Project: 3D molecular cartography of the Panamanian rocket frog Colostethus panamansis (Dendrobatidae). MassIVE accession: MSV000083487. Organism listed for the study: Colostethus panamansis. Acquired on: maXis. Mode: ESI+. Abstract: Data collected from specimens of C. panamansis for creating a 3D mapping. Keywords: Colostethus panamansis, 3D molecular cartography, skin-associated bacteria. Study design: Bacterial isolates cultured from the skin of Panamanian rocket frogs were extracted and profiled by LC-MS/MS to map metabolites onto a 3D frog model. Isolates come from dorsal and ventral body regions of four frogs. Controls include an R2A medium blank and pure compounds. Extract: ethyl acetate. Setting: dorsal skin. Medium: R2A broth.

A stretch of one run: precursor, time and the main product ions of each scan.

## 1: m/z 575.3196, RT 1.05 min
198.130 = 8
214.129 = 7
216.143 = 100
217.148 = 8
232.140 = 17
234.155 = 58
235.158 = 9
258.158 = 2
360.198 = 3
378.212 = 12
396.224 = 20
397.233 = 4
437.257 = 3
479.269 = 2
521.286 = 5
539.300 = 10
540.294 = 3
557.308 = 13
558.307 = 5
575.319 = 32

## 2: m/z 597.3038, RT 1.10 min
106.960 = 6
122.936 = 24
153.113 = 4
174.955 = 12
190.928 = 8
191.093 = 5
195.128 = 10
196.886 = 2
226.972 = 5
242.949 = 26
258.925 = 24
260.928 = 5
273.171 = 3
293.171 = 2
313.165 = 8
314.175 = 2
315.182 = 13
316.188 = 3
316.904 = 3
339.191 = 3
357.201 = 7
369.136 = 3
399.228 = 3
433.222 = 7
434.223 = 3
435.235 = 16
436.233 = 3
437.241 = 2
447.256 = 5
459.234 = 4
477.251 = 32
478.250 = 8
515.226 = 2
561.278 = 5
562.281 = 2
597.303 = 100

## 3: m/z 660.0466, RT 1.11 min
122.936 = 73
124.935 = 15
164.938 = 10
174.955 = 32
180.914 = 30
190.934 = 30
207.072 = 27
223.053 = 10
226.972 = 40
232.928 = 23
242.950 = 100
244.947 = 9
248.904 = 21
258.923 = 86
260.919 = 17
274.898 = 20
301.960 = 10
316.896 = 45
318.895 = 16
322.862 = 13
326.917 = 12
332.872 = 9
343.056 = 9
362.963 = 16
368.913 = 9
369.140 = 12
375.220 = 11
378.927 = 12
384.891 = 10
394.900 = 21
411.046 = 10
430.946 = 10
495.104 = 10
537.264 = 9
538.298 = 10
657.340 = 39

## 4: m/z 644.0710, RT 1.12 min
106.960 = 7
122.936 = 52
154.112 = 4
158.984 = 11
174.956 = 14
190.934 = 15
191.096 = 18
206.903 = 13
206.977 = 5
207.069 = 19
223.044 = 11
226.970 = 12
234.923 = 6
242.947 = 25
244.947 = 11
258.921 = 52
259.928 = 6
260.926 = 12
274.900 = 23
275.049 = 5
304.923 = 4
310.941 = 4
326.912 = 6
343.065 = 7
345.026 = 4
345.054 = 4
353.120 = 4
362.958 = 8
378.941 = 11
384.886 = 6
468.860 = 6
521.283 = 6
522.298 = 6
641.350 = 15
642.341 = 7
644.070 = 100

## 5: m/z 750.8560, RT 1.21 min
106.960 = 7
122.936 = 51
124.934 = 5
174.954 = 10
190.929 = 18
192.931 = 2
206.904 = 5
226.974 = 7
242.947 = 58
244.947 = 4
258.923 = 100
259.925 = 4
260.922 = 10
274.898 = 34
276.893 = 8
310.943 = 2
326.918 = 10
342.896 = 3
378.935 = 6
394.912 = 21
395.911 = 2
396.908 = 3
410.884 = 10
412.877 = 2
426.860 = 2
446.927 = 6
462.904 = 7
464.898 = 4
478.887 = 3
530.898 = 3

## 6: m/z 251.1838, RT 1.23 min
110.069 = 2
110.104 = 2
112.089 = 3
113.092 = 5
113.119 = 4
114.101 = 5
126.105 = 4
138.103 = 2
139.105 = 2
142.096 = 3
144.077 = 9
146.074 = 2
150.104 = 2
154.100 = 16
156.114 = 8
162.087 = 6
180.122 = 7
197.918 = 2
198.131 = 98
199.133 = 11
215.157 = 15
216.144 = 100
217.148 = 15
233.168 = 6
234.151 = 6
251.184 = 11

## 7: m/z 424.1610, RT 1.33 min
122.938 = 6
128.135 = 2
164.126 = 2
176.108 = 3
191.094 = 5
194.132 = 3
212.146 = 11
216.149 = 2
219.101 = 4
228.152 = 2
230.162 = 13
245.138 = 2
246.158 = 4
248.172 = 6
249.088 = 3
261.077 = 3
262.095 = 5
262.153 = 3
264.088 = 2
265.199 = 2
273.177 = 5
274.158 = 2
277.202 = 2
304.112 = 2
304.155 = 3
306.144 = 2
307.122 = 2
315.123 = 6
337.206 = 2
340.179 = 4
344.203 = 2
369.212 = 2
370.195 = 3
373.227 = 3
391.247 = 4
424.163 = 100

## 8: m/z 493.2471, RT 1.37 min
128.078 = 4
143.041 = 6
148.087 = 7
150.066 = 5
169.109 = 7
179.132 = 5
181.113 = 5
204.104 = 5
211.126 = 25
216.145 = 9
223.128 = 6
246.161 = 5
250.141 = 4
253.141 = 11
254.140 = 5
275.166 = 9
294.175 = 4
299.152 = 7
299.170 = 6
311.190 = 8
329.159 = 6
331.178 = 32
337.163 = 7
343.175 = 17
355.183 = 10
373.193 = 84
374.191 = 15
375.202 = 5
411.222 = 9
442.223 = 13
443.222 = 9
457.222 = 15
460.241 = 9
475.229 = 8
491.231 = 5
493.248 = 100

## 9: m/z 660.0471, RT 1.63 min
97.039 = 9
183.089 = 7
189.105 = 100
190.102 = 8
191.087 = 7
194.140 = 10
200.120 = 12
225.110 = 8
246.156 = 8
272.151 = 6
274.151 = 9
276.163 = 6
292.171 = 7
300.152 = 6
317.173 = 13
318.164 = 7
417.237 = 7
452.247 = 7
454.503 = 6
461.236 = 6
479.076 = 10
526.255 = 6
543.287 = 14
587.290 = 21
604.286 = 9
605.289 = 32
606.298 = 11
621.348 = 8
622.305 = 16
623.303 = 30
624.307 = 15
625.318 = 7
640.328 = 13
641.314 = 44
642.320 = 13
643.317 = 10

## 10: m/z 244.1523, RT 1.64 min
98.082 = 11
110.073 = 9
112.099 = 15
114.064 = 10
115.097 = 7
115.153 = 8
118.096 = 16
125.031 = 7
126.108 = 8
130.098 = 14
134.112 = 14
135.078 = 10
141.079 = 58
141.116 = 27
149.129 = 7
152.093 = 15
156.044 = 7
156.113 = 8
166.078 = 10
168.116 = 11
170.081 = 7
175.134 = 31
181.108 = 9
182.095 = 9
184.102 = 8
185.110 = 24
186.126 = 8
197.123 = 8
200.136 = 15
212.077 = 11
220.188 = 8
225.142 = 39
226.150 = 20
228.146 = 100
229.149 = 12
232.151 = 9

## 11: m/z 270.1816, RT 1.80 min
95.067 = 6
109.106 = 3
110.081 = 17
117.087 = 3
120.091 = 6
139.104 = 3
140.090 = 3
141.079 = 9
148.088 = 3
149.077 = 3
151.096 = 3
153.079 = 4
156.089 = 15
164.065 = 3
164.131 = 7
165.116 = 33
167.114 = 3
172.092 = 3
175.129 = 3
178.147 = 3
182.143 = 3
183.128 = 26
186.081 = 2
195.090 = 6
196.116 = 2
210.144 = 40
211.128 = 100
212.135 = 14
213.142 = 3
223.032 = 3
223.169 = 3
225.147 = 2
236.129 = 3
253.156 = 9
257.137 = 3
270.183 = 24

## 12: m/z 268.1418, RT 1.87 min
96.096 = 3
98.066 = 3
101.115 = 2
102.068 = 3
110.081 = 12
120.094 = 3
128.086 = 4
140.094 = 4
141.078 = 6
148.087 = 2
150.109 = 3
152.078 = 2
154.069 = 3
156.090 = 14
157.095 = 4
158.108 = 3
164.120 = 2
165.116 = 9
166.104 = 5
175.138 = 8
179.132 = 2
182.145 = 5
183.129 = 13
185.128 = 3
192.125 = 4
196.074 = 2
210.143 = 48
211.128 = 100
212.120 = 2
225.145 = 6
228.146 = 4
232.152 = 2
233.093 = 3
236.125 = 8
253.155 = 6
259.158 = 3

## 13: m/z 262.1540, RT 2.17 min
97.035 = 17
102.066 = 7
106.067 = 9
110.082 = 10
112.052 = 24
114.101 = 17
115.047 = 7
126.104 = 10
127.049 = 11
128.084 = 10
129.116 = 35
130.062 = 8
130.100 = 27
132.088 = 7
135.064 = 8
138.078 = 8
138.103 = 7
143.068 = 7
144.086 = 7
147.088 = 9
154.102 = 9
156.093 = 7
157.112 = 8
161.089 = 16
180.119 = 15
196.113 = 13
198.132 = 60
199.126 = 9
210.132 = 8
216.142 = 100
217.146 = 17
225.139 = 7
244.139 = 19
245.147 = 10
246.126 = 7
262.152 = 11

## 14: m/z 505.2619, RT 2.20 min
110.071 = 5
112.061 = 100
127.100 = 7
138.066 = 5
155.095 = 4
167.101 = 4
173.073 = 5
174.092 = 18
184.076 = 4
189.105 = 16
190.107 = 4
205.117 = 60
206.117 = 8
219.035 = 4
225.145 = 4
233.115 = 30
234.124 = 8
235.129 = 34
253.143 = 49
254.142 = 7
263.127 = 6
264.130 = 4
271.156 = 9
281.140 = 9
286.163 = 9
312.143 = 4
324.086 = 9
325.088 = 5
343.194 = 4
371.209 = 4
421.207 = 42
422.216 = 8
451.225 = 16
452.230 = 5
469.239 = 6
470.259 = 7

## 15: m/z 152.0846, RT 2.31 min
104.061 = 6
105.967 = 5
106.075 = 10
107.081 = 18
110.067 = 5
122.068 = 6
123.078 = 7
124.084 = 22
125.102 = 5
125.974 = 7
134.072 = 100
135.043 = 14
135.077 = 9
135.928 = 8

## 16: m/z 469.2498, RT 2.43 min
157.144 = 11
164.123 = 45
174.106 = 17
176.125 = 33
177.127 = 12
194.148 = 11
211.093 = 14
214.125 = 19
216.143 = 51
217.152 = 17
223.165 = 30
225.144 = 26
228.145 = 12
230.156 = 12
242.145 = 11
243.160 = 25
244.149 = 12
246.156 = 16
267.126 = 13
307.179 = 16
313.208 = 16
319.186 = 14
323.189 = 35
335.183 = 15
337.201 = 15
339.187 = 15
351.187 = 15
353.203 = 16
355.217 = 25
385.199 = 100
397.195 = 16
405.220 = 12
415.244 = 34
433.257 = 67
434.260 = 16
451.269 = 22

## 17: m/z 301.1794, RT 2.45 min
96.050 = 11
102.066 = 8
110.082 = 9
127.097 = 100
129.111 = 33
130.060 = 40
131.067 = 6
139.097 = 10
141.115 = 21
147.089 = 27
154.039 = 7
155.097 = 43
158.105 = 10
169.112 = 15
175.133 = 13
180.121 = 9
191.147 = 7
199.125 = 15
201.101 = 12
203.053 = 8
203.114 = 11
204.128 = 7
212.122 = 7
217.101 = 7
218.007 = 7
225.140 = 7
226.145 = 8
227.064 = 7
227.118 = 9
244.152 = 14
254.173 = 12
255.163 = 7
257.069 = 7
277.065 = 7
293.093 = 10
295.073 = 8

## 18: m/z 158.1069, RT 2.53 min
95.067 = 6
111.103 = 5
112.096 = 100
113.098 = 9
141.076 = 9
158.108 = 32

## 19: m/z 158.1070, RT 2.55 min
95.071 = 5
98.068 = 3
99.028 = 3
106.062 = 4
111.097 = 4
112.097 = 100
113.080 = 4
113.101 = 8
115.099 = 10
125.082 = 3
130.075 = 9
142.081 = 3
144.997 = 3
158.107 = 48

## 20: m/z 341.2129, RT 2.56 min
98.107 = 4
112.094 = 5
116.080 = 8
118.057 = 5
126.067 = 4
127.098 = 14
128.102 = 4
129.113 = 6
130.060 = 13
143.070 = 4
147.089 = 55
155.099 = 5
156.081 = 4
158.107 = 15
159.142 = 4
167.133 = 5
167.179 = 4
169.118 = 5
170.106 = 4
175.135 = 5
179.134 = 5
189.101 = 6
195.093 = 13
195.131 = 8
209.113 = 5
213.095 = 4
225.144 = 4
227.124 = 19
228.136 = 7
229.040 = 4
244.153 = 100
245.155 = 15
256.155 = 5
283.163 = 5
321.186 = 4
341.217 = 17

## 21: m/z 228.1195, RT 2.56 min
96.057 = 3
99.065 = 2
99.079 = 2
110.083 = 3
112.095 = 8
113.081 = 4
124.126 = 2
125.047 = 3
125.083 = 4
129.115 = 3
130.104 = 2
139.098 = 2
140.078 = 2
141.078 = 100
141.124 = 2
142.082 = 10
160.100 = 3
167.101 = 7
169.076 = 16
187.089 = 4
196.080 = 3
209.150 = 4
211.090 = 24
212.094 = 6
213.967 = 2

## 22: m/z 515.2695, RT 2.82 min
95.069 = 8
102.065 = 5
112.096 = 13
113.037 = 5
124.089 = 9
129.080 = 5
130.062 = 12
140.093 = 12
148.071 = 9
155.057 = 23
170.058 = 6
172.083 = 8
187.085 = 11
205.101 = 8
206.096 = 5
215.135 = 7
235.133 = 8
251.138 = 7
255.160 = 5
256.120 = 5
267.124 = 6
269.137 = 10
283.182 = 9
289.100 = 5
294.146 = 9
299.160 = 5
311.175 = 16
332.207 = 5
344.191 = 13
351.171 = 6
365.202 = 7
386.215 = 33
456.214 = 5
466.752 = 5
477.780 = 6
515.269 = 100

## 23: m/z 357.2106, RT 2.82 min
110.069 = 7
110.087 = 8
110.109 = 7
125.019 = 7
127.101 = 13
128.083 = 13
140.131 = 7
143.092 = 10
144.078 = 9
155.094 = 24
156.092 = 12
171.087 = 8
172.122 = 7
173.148 = 9
175.135 = 9
184.117 = 7
187.125 = 100
189.100 = 7
202.100 = 10
207.129 = 7
212.125 = 12
214.111 = 7
215.166 = 9
225.149 = 15
226.137 = 9
235.162 = 7
244.154 = 32
251.140 = 8
254.140 = 10
260.984 = 8
272.115 = 8
277.010 = 7
301.167 = 11
336.180 = 9
342.167 = 8
353.721 = 11

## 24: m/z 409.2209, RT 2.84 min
130.064 = 8
130.099 = 9
145.076 = 8
148.072 = 10
150.104 = 59
151.108 = 8
164.097 = 12
174.106 = 10
180.118 = 14
187.089 = 9
192.083 = 21
198.132 = 31
199.131 = 13
209.115 = 8
210.098 = 10
216.143 = 54
217.115 = 9
217.150 = 17
226.088 = 13
226.139 = 14
227.123 = 11
230.122 = 10
245.129 = 10
246.122 = 10
247.155 = 10
257.139 = 9
274.120 = 8
291.169 = 8
322.685 = 8
323.157 = 10
325.171 = 100
326.179 = 17
327.179 = 11
337.163 = 8
355.184 = 38
373.193 = 49

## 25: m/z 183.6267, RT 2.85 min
110.081 = 100
111.082 = 13
116.982 = 7
117.946 = 7
126.073 = 5
132.977 = 5
155.132 = 8
156.092 = 65
164.090 = 10
166.078 = 5
166.113 = 6
175.138 = 5
179.107 = 6
180.107 = 5
181.971 = 6

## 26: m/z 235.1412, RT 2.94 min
109.880 = 6
110.034 = 5
110.081 = 100
110.109 = 5
111.085 = 6
112.070 = 7
113.082 = 6
121.049 = 6
123.064 = 4
127.099 = 5
136.070 = 5
136.090 = 8
138.087 = 4
140.081 = 6
149.089 = 5
156.077 = 4
159.033 = 4
162.120 = 5
163.117 = 9
164.132 = 34
166.073 = 13
166.122 = 6
169.115 = 5
176.131 = 5
177.087 = 4
185.124 = 4
198.116 = 4
207.143 = 12
209.162 = 6
214.145 = 4
217.122 = 6
218.111 = 8
219.145 = 9
220.129 = 18
222.129 = 4
235.140 = 52

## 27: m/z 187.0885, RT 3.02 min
98.069 = 10
99.064 = 100
100.062 = 10
100.085 = 6
109.042 = 12
110.081 = 8
115.064 = 9
127.057 = 11
130.117 = 8
139.026 = 7
169.075 = 7
171.046 = 6

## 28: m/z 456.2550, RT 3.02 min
110.072 = 15
115.065 = 8
116.101 = 9
127.067 = 9
127.101 = 31
143.101 = 8
155.096 = 32
156.099 = 8
163.027 = 10
171.092 = 31
172.091 = 8
183.142 = 9
187.085 = 9
189.104 = 100
197.149 = 9
211.130 = 10
216.146 = 9
221.148 = 11
230.120 = 11
240.169 = 12
255.155 = 12
268.172 = 11
286.165 = 89
338.220 = 9
343.192 = 22
343.239 = 8
350.228 = 8
362.718 = 12
370.213 = 10
372.228 = 11
374.203 = 9
380.818 = 10
383.202 = 8
391.227 = 10
401.197 = 10
456.262 = 47

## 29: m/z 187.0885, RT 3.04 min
98.874 = 5
99.064 = 100
100.066 = 9
116.074 = 5
127.062 = 13
141.083 = 5
146.072 = 6
152.966 = 6
169.076 = 17

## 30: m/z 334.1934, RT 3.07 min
98.985 = 9
102.061 = 13
107.072 = 10
108.057 = 11
110.082 = 13
112.041 = 8
126.064 = 15
127.060 = 8
127.104 = 8
148.085 = 8
152.081 = 17
158.122 = 8
159.130 = 100
169.129 = 9
183.110 = 9
185.109 = 12
188.102 = 9
189.099 = 12
193.205 = 8
194.098 = 8
199.132 = 11
206.057 = 9
207.144 = 11
209.141 = 11
212.147 = 8
213.098 = 13
215.124 = 8
226.143 = 12
232.987 = 10
235.140 = 10
236.880 = 8
247.160 = 9
253.143 = 11
256.985 = 11
273.168 = 11
281.179 = 9
